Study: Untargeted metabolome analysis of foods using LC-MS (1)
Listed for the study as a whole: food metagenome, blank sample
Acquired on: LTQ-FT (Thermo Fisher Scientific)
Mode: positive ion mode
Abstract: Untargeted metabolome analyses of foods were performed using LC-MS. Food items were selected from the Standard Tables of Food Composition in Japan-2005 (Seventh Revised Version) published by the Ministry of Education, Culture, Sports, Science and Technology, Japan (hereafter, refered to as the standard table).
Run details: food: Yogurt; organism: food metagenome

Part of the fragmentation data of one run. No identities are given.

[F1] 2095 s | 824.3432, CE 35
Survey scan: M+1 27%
strong (>30%): 466.2623 564.1391 579.3138 580.3873 677.2716 726.3769 727.4540
medium (5-30%): 467.2908 536.2163 586.3708

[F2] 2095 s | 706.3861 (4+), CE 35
strong (>30%): 893.1362
medium (5-30%): 663.0672 823.1422 1902.3395 1937.0529 1945.8881 1975.5706 1988.9899 1993.9330 1997.6835

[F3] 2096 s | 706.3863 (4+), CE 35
strong (>30%): 893.2669
medium (5-30%): 501.0244 663.2274 670.0905 823.2164 892.6618 912.0959 990.8096 1968.3402 1984.0306

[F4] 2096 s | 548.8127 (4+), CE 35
strong (>30%): 526.7302 664.2678 701.9745
medium (5-30%): 498.4223 519.7091 522.1683 658.3497 1918.5072 1958.1281 1997.3763

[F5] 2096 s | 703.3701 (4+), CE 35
strong (>30%): 865.7332
medium (5-30%): 751.0728 803.8370 859.7938 1900.6829 1987.0564 1990.2336
weak (<5%): 690.3239 774.6600 1993.9347

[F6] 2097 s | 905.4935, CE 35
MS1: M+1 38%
strong (>30%): 752.3542 770.4583 788.4370
medium (5-30%): 681.3383 699.3570 717.3460 734.3126 869.3803 887.4656
weak (<5%): 598.3138

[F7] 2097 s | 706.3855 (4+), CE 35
strong (>30%): 893.1137
medium (5-30%): 500.9423 663.1590 670.1294 823.1042 912.2781 990.8260 1943.8978 1984.0870 1998.0398

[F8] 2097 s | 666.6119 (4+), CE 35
strong (>30%): 816.6420
medium (5-30%): 640.7400 653.3560 657.8215 701.9760 725.6182 755.4000 810.7879 1960.1332 1972.9291

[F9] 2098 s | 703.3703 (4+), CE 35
strong (>30%): 865.6802
medium (5-30%): 751.0142 774.6543 859.8409 1945.0188 1971.5803 1993.5833
weak (<5%): 690.2304 745.0674 803.7940

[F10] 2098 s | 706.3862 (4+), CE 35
strong (>30%): 893.3388
medium (5-30%): 501.0071 663.1965 670.1183 823.0582 892.7283 990.7701 1949.9974 1955.0168 1997.4098

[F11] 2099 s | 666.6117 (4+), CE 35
strong (>30%): 816.6812
medium (5-30%): 653.4177 657.7934 701.9997 725.6267 754.7548 810.7892 1995.1993
weak (<5%): 1943.7576 1978.6423

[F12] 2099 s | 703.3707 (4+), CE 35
strong (>30%): 865.7463
medium (5-30%): 745.1113 751.0352 774.7078 859.8260 1997.7804
weak (<5%): 641.6317 690.0194 803.7310 1132.3904
